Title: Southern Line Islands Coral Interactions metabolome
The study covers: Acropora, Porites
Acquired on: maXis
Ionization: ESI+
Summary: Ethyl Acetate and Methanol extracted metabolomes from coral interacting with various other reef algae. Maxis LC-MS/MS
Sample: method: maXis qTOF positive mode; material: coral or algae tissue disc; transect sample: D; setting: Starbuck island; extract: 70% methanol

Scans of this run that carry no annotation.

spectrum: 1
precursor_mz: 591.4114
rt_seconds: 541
peaks:
  108.0840: 77.3
  122.1084: 78.8
  164.9211: 78.8
  313.1967: 83.4
  332.1651: 75.8
  335.1827: 89.4
  389.3509: 78.8
  435.2141: 81.9
  480.2678: 81.9
  529.4622: 77.3
  589.2692: 95.5
  589.3467: 100.0
  589.3950: 81.9
  589.9086: 78.8

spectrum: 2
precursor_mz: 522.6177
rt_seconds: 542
peaks:
  97.0657: 92.0
  121.0639: 79.1
  123.0462: 100.0
  139.0693: 75.8
  151.1477: 85.5
  251.1609: 77.4
  292.2321: 75.8
  297.2482: 75.8
  317.1614: 79.1
  376.3289: 75.8
  399.2074: 77.4
  481.2405: 100.0
  484.3550: 77.4
  499.1560: 83.9

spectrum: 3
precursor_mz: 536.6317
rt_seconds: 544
peaks:
  147.1168: 59.8
  157.0950: 52.0
  171.1098: 52.9
  181.0873: 51.0
  193.1191: 47.1
  236.1236: 100.0
  264.1269: 48.0
  270.3216: 47.1
  319.2202: 49.0
  391.3403: 52.0
  433.2769: 69.6
  474.4557: 55.9
  495.2632: 63.8
  534.3719: 63.8

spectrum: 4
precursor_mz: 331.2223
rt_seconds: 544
peaks:
  109.0296: 81.5
  119.0812: 66.6
  122.0776: 59.2
  131.9659: 77.8
  132.0848: 75.9
  139.0738: 70.3
  161.1345: 92.6
  172.9685: 61.1
  178.1239: 83.3
  194.1216: 100.0
  204.1165: 90.7
  265.1501: 74.1
  273.1399: 72.2
  273.1695: 59.2

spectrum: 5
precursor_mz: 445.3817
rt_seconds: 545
peaks:
  109.1045: 58.9
  125.1335: 32.3
  163.0745: 29.8
  179.0763: 34.2
  214.1439: 32.9
  224.1641: 27.2
  234.9714: 29.1
  284.1568: 32.3
  343.1478: 29.8
  415.3943: 29.8
  420.3131: 28.5
  429.2598: 28.5
  443.2288: 29.1
  443.3490: 100.0

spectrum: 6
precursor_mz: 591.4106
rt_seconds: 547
peaks:
  189.0779: 35.9
  219.1361: 35.2
  284.7112: 39.1
  293.1724: 37.8
  296.8233: 34.0
  298.3132: 100.0
  321.1627: 34.0
  340.2126: 34.0
  477.0184: 35.2
  478.3104: 42.9
  479.2592: 69.9
  482.5289: 39.1
  589.3858: 42.3
  589.4441: 57.0

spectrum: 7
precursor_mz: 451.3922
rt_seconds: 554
peaks:
  136.1131: 43.3
  150.0909: 27.0
  170.9995: 13.9
  189.0210: 19.4
  192.1000: 18.6
  207.1019: 14.4
  210.0684: 13.9
  273.1862: 15.3
  301.1407: 27.8
  319.3201: 14.4
  404.2617: 13.9
  413.2661: 100.0
  449.2236: 13.9
  449.2851: 34.7

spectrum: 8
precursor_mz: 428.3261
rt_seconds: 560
peaks:
  123.1224: 84.3
  151.1505: 70.0
  158.9658: 77.1
  177.0871: 62.8
  182.0934: 70.0
  184.1241: 70.0
  195.1327: 62.8
  253.1490: 62.8
  272.1873: 65.7
  291.1071: 78.5
  305.1619: 100.0
  321.3223: 71.4
  329.1760: 62.8
  378.3241: 64.3

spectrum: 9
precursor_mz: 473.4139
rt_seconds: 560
peaks:
  117.0658: 74.3
  135.0546: 80.0
  137.1071: 71.4
  174.0884: 80.0
  179.1190: 75.7
  181.0876: 72.9
  252.1240: 65.7
  301.1766: 70.0
  335.2013: 68.6
  338.2949: 81.4
  347.1710: 100.0
  389.4809: 68.6
  471.3144: 82.9
  471.3841: 80.0

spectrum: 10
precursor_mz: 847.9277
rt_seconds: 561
peaks:
  158.0796: 5.0
  173.1180: 4.4
  226.9525: 4.2
  277.1879: 4.4
  360.3226: 9.8
  482.5121: 4.9
  510.4066: 4.2
  510.5597: 100.0
  511.3001: 5.9
  511.5641: 44.7
  512.5573: 14.0
  513.5518: 4.4
  845.5825: 7.2
  845.6190: 5.3

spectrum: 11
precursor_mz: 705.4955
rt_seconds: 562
peaks:
  226.9532: 43.4
  311.0062: 18.4
  338.3378: 22.2
  387.2488: 33.7
  387.2840: 18.4
  438.5090: 18.8
  572.3860: 19.1
  685.4406: 32.5
  686.4424: 18.4
  687.4549: 32.2
  688.4623: 36.6
  690.4741: 24.4
  702.4255: 17.2
  703.4471: 100.0

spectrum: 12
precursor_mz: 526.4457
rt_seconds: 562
peaks:
  137.1114: 31.8
  163.0704: 32.4
  166.0808: 30.6
  191.0227: 31.8
  306.2788: 58.4
  322.2034: 31.8
  335.2810: 52.0
  357.3125: 45.7
  373.3097: 30.1
  440.3502: 36.4
  465.5307: 34.7
  490.4203: 39.9
  523.5994: 100.0
  524.6054: 39.9
